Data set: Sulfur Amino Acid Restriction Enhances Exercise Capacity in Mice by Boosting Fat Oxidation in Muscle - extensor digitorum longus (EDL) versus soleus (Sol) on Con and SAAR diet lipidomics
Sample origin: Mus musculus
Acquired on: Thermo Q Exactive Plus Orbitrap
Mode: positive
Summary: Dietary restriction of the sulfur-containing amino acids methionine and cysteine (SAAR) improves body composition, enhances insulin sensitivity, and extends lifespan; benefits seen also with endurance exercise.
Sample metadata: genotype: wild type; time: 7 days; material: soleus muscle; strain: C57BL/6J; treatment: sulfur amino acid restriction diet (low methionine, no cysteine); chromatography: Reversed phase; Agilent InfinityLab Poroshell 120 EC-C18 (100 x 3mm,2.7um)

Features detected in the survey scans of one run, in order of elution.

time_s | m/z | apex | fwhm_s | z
396 | 650.410 | 1.1e6 | 61 | -
396 | 546.327 | 9.6e5 | 81 | -
396 | 468.331 | 9.1e5 | 38 | -
396 | 534.363 | 9.0e5 | 32 | -
396 | 604.369 | 9.0e5 | 84 | -
396 | 920.505 | 8.6e5 | 24 | -
396 | 796.469 | 8.5e5 | 41 | -
396 | 826.443 | 8.0e5 | 49 | -
396 | 450.306 | 7.8e5 | 20 | -
396 | 786.411 | 7.6e5 | 53 | -
396 | 726.427 | 7.5e5 | 46 | -
396 | 422.274 | 7.3e5 | 38 | -
396 | 768.437 | 7.2e5 | 52 | -
396 | 830.474 | 7.2e5 | 50 | -
396 | 680.421 | 7.0e5 | 54 | -
396 | 590.389 | 6.9e5 | 96 | -
396 | 542.368 | 6.8e5 | 74 | -
396 | 708.416 | 6.8e5 | 74 | -
396 | 662.374 | 6.7e5 | 74 | -
396 | 470.311 | 6.4e5 | 89 | -
396 | 634.416 | 5.8e5 | 54 | -
396 | 692.385 | 5.7e5 | 71 | -
396 | 761.392 | 5.7e5 | 46 | -
396 | 497.235 | 5.5e5 | 61 | -
396 | 851.424 | 5.5e5 | 15 | -
396 | 692.421 | 5.5e5 | 64 | -
396 | 548.379 | 4.9e5 | 13 | -
396 | 454.316 | 4.9e5 | 71 | -
396 | 530.295 | 4.7e5 | 59 | -
396 | 690.405 | 4.7e5 | 67 | -
396 | 483.256 | 4.7e5 | 29 | -
396 | 572.342 | 4.5e5 | 66 | -
396 | 754.458 | 4.4e5 | 20 | -
396 | 586.358 | 4.2e5 | 52 | -
396 | 410.326 | 4.2e5 | 7 | -
396 | 826.479 | 4.1e5 | 20 | -
396 | 800.463 | 4.1e5 | 15 | -
396 | 579.357 | 4.0e5 | 11 | -
396 | 508.348 | 3.8e5 | 8 | -
398 | 394.243 | 2.5e6 | 15 | -
398 | 342.263 | 2.0e6 | 11 | -
398 | 606.348 | 1.6e6 | 75 | 1
398 | 478.300 | 1.5e6 | 92 | -
398 | 430.316 | 1.2e6 | 63 | -
398 | 456.331 | 1.2e6 | 45 | -
398 | 652.390 | 1.1e6 | 50 | 1
398 | 392.263 | 1.0e6 | 28 | -
398 | 742.422 | 9.9e5 | 27 | -
398 | 724.411 | 8.0e5 | 54 | -
398 | 678.405 | 7.7e5 | 81 | -
398 | 710.432 | 6.0e5 | 42 | -
398 | 770.453 | 6.0e5 | 43 | -
398 | 399.141 | 5.7e5 | 6 | -
398 | 798.448 | 5.4e5 | 42 | -
398 | 613.319 | 5.3e5 | 61 | -
398 | 480.316 | 4.8e5 | 53 | -
398 | 904.510 | 4.6e5 | 11 | -
398 | 690.442 | 4.4e5 | 61 | -
399 | 712.374 | 1.0e6 | 63 | -
399 | 777.387 | 7.7e5 | 36 | -
399 | 253.143 | 7.2e5 | 13 | -
399 | 560.379 | 7.1e5 | 78 | -
399 | 698.360 | 6.8e5 | 20 | -
399 | 365.232 | 6.0e5 | 59 | -
399 | 842.474 | 4.8e5 | 38 | -
399 | 738.391 | 4.0e5 | 45 | -
399 | 407.196 | 3.8e5 | 6 | -
400 | 719.345 | 1.5e6 | 25 | 1
400 | 722.432 | 1.3e6 | 31 | -
400 | 551.326 | 1.1e6 | 43 | -
400 | 620.364 | 1.1e6 | 70 | -
400 | 629.314 | 9.4e5 | 56 | -
400 | 773.435 | 9.1e5 | 35 | -
400 | 488.285 | 8.8e5 | 84 | -
400 | 768.401 | 7.7e5 | 43 | -
400 | 372.274 | 7.0e5 | 88 | -
400 | 830.438 | 6.7e5 | 20 | -
400 | 842.438 | 6.7e5 | 35 | -
400 | 326.196 | 6.6e5 | 15 | -
400 | 587.267 | 5.9e5 | 57 | -
400 | 687.355 | 5.5e5 | 63 | -
400 | 454.264 | 5.3e5 | 11 | -
400 | 918.490 | 5.3e5 | 24 | -
400 | 316.211 | 4.6e5 | 7 | -
400 | 390.212 | 4.6e5 | 11 | -
400 | 569.336 | 4.5e5 | 13 | -
400 | 824.464 | 4.3e5 | 28 | -
400 | 417.211 | 4.1e5 | 11 | -
402 | 325.237 | 1.9e6 | 13 | -
402 | 664.390 | 1.4e6 | 71 | -
402 | 578.353 | 1.3e6 | 61 | -
402 | 311.221 | 1.1e6 | 46 | -
402 | 309.169 | 1.0e6 | 18 | -
402 | 678.369 | 9.7e5 | 54 | -
402 | 703.350 | 9.3e5 | 47 | -
402 | 696.416 | 9.1e5 | 45 | -
402 | 297.184 | 8.2e5 | 14 | -
402 | 620.400 | 6.3e5 | 56 | -
402 | 448.326 | 3.8e5 | 17 | -
403 | 334.185 | 2.8e6 | 10 | -
403 | 696.380 | 1.5e6 | 70 | 1
403 | 398.326 | 1.0e6 | 14 | -
403 | 329.174 | 9.6e5 | 17 | -
403 | 752.442 | 6.0e5 | 54 | -
403 | 616.405 | 5.9e5 | 68 | -
403 | 884.485 | 5.5e5 | 54 | -
403 | 704.421 | 4.9e5 | 67 | -
403 | 616.463 | 4.3e5 | 10 | -
405 | 668.385 | 1.6e6 | 27 | 1
405 | 706.327 | 1.4e6 | 28 | 1
405 | 251.127 | 1.3e6 | 13 | -
405 | 638.338 | 1.3e6 | 73 | -
405 | 316.248 | 1.2e6 | 11 | -
405 | 650.374 | 9.4e5 | 56 | -
405 | 752.406 | 9.3e5 | 52 | -
405 | 844.453 | 8.9e5 | 45 | 1
405 | 706.437 | 8.0e5 | 46 | -
405 | 736.411 | 7.4e5 | 75 | -
405 | 711.283 | 6.7e5 | 17 | -
405 | 794.453 | 5.8e5 | 60 | -
405 | 618.384 | 5.5e5 | 88 | -
405 | 750.427 | 5.5e5 | 56 | -
405 | 723.435 | 5.4e5 | 28 | -
405 | 780.437 | 5.2e5 | 54 | -
405 | 327.195 | 5.1e5 | 8 | -
405 | 780.474 | 5.0e5 | 45 | -
405 | 391.208 | 4.3e5 | 14 | -
405 | 672.380 | 4.2e5 | 13 | -
405 | 736.447 | 4.2e5 | 53 | -
405 | 960.537 | 3.8e5 | 13 | -
406 | 320.206 | 1.9e6 | 10 | -
406 | 412.341 | 1.5e6 | 11 | -
406 | 645.309 | 1.5e6 | 27 | 1
406 | 532.311 | 1.3e6 | 103 | -
406 | 770.416 | 1.2e6 | 54 | 1
406 | 369.227 | 1.2e6 | 43 | -
406 | 606.384 | 1.0e6 | 56 | -
406 | 694.400 | 1.0e6 | 57 | -
406 | 456.295 | 9.9e5 | 38 | -
406 | 756.401 | 9.1e5 | 28 | -
406 | 458.274 | 8.9e5 | 66 | -
406 | 740.406 | 8.5e5 | 54 | -
406 | 530.332 | 8.5e5 | 91 | -
406 | 624.323 | 8.1e5 | 21 | -
406 | 544.348 | 6.8e5 | 98 | -
406 | 814.443 | 6.0e5 | 40 | -
406 | 886.500 | 5.9e5 | 41 | -
406 | 706.400 | 5.3e5 | 60 | -
406 | 900.480 | 5.0e5 | 34 | -
406 | 376.269 | 4.8e5 | 8 | -
406 | 648.359 | 4.5e5 | 57 | -
406 | 585.331 | 4.3e5 | 7 | -
406 | 734.432 | 4.3e5 | 60 | -
406 | 623.383 | 4.3e5 | 32 | -
406 | 623.347 | 4.2e5 | 52 | -
406 | 539.282 | 4.1e5 | 46 | -
406 | 660.395 | 4.1e5 | 49 | -
407 | 462.305 | 1.7e6 | 31 | 1
407 | 680.385 | 1.6e6 | 68 | 1
407 | 358.295 | 1.2e6 | 10 | -
407 | 353.232 | 7.3e5 | 86 | -
407 | 380.227 | 6.9e5 | 10 | -
407 | 383.242 | 6.5e5 | 64 | -
407 | 720.416 | 6.4e5 | 79 | -
407 | 425.253 | 6.4e5 | 99 | -
407 | 386.326 | 6.3e5 | 8 | -
407 | 410.274 | 5.9e5 | 20 | -
407 | 722.396 | 5.8e5 | 67 | -
407 | 764.442 | 4.8e5 | 47 | -
407 | 418.222 | 4.5e5 | 7 | -
407 | 664.427 | 4.4e5 | 39 | -
407 | 506.259 | 3.9e5 | 11 | -
407 | 515.246 | 3.6e5 | 8 | -
407 | 766.458 | 3.6e5 | 27 | -
409 | 270.315 | 1.4e6 | 7 | -
409 | 472.326 | 1.2e6 | 81 | -
409 | 666.369 | 1.1e6 | 61 | 1
409 | 738.427 | 1.0e6 | 66 | 1
409 | 592.332 | 1.0e6 | 77 | -
409 | 632.400 | 9.4e5 | 50 | -
409 | 281.210 | 9.3e5 | 46 | -
409 | 331.154 | 6.5e5 | 8 | -
409 | 267.231 | 6.5e5 | 10 | -
409 | 419.239 | 6.4e5 | 7 | -
409 | 349.200 | 6.0e5 | 78 | -
409 | 766.421 | 5.2e5 | 49 | -
409 | 976.532 | 5.1e5 | 21 | -
409 | 327.216 | 4.3e5 | 29 | -
409 | 743.382 | 4.1e5 | 31 | -
410 | 386.289 | 2.3e6 | 14 | -
410 | 458.311 | 2.0e6 | 46 | 1
410 | 323.221 | 2.0e6 | 13 | -
410 | 622.379 | 1.4e6 | 60 | -
410 | 682.364 | 1.1e6 | 47 | -
410 | 636.395 | 9.4e5 | 56 | -
410 | 902.495 | 8.5e5 | 34 | 1
410 | 676.390 | 5.7e5 | 70 | -
410 | 511.295 | 5.0e5 | 14 | -
410 | 604.405 | 4.3e5 | 60 | -
410 | 410.290 | 4.2e5 | 20 | -
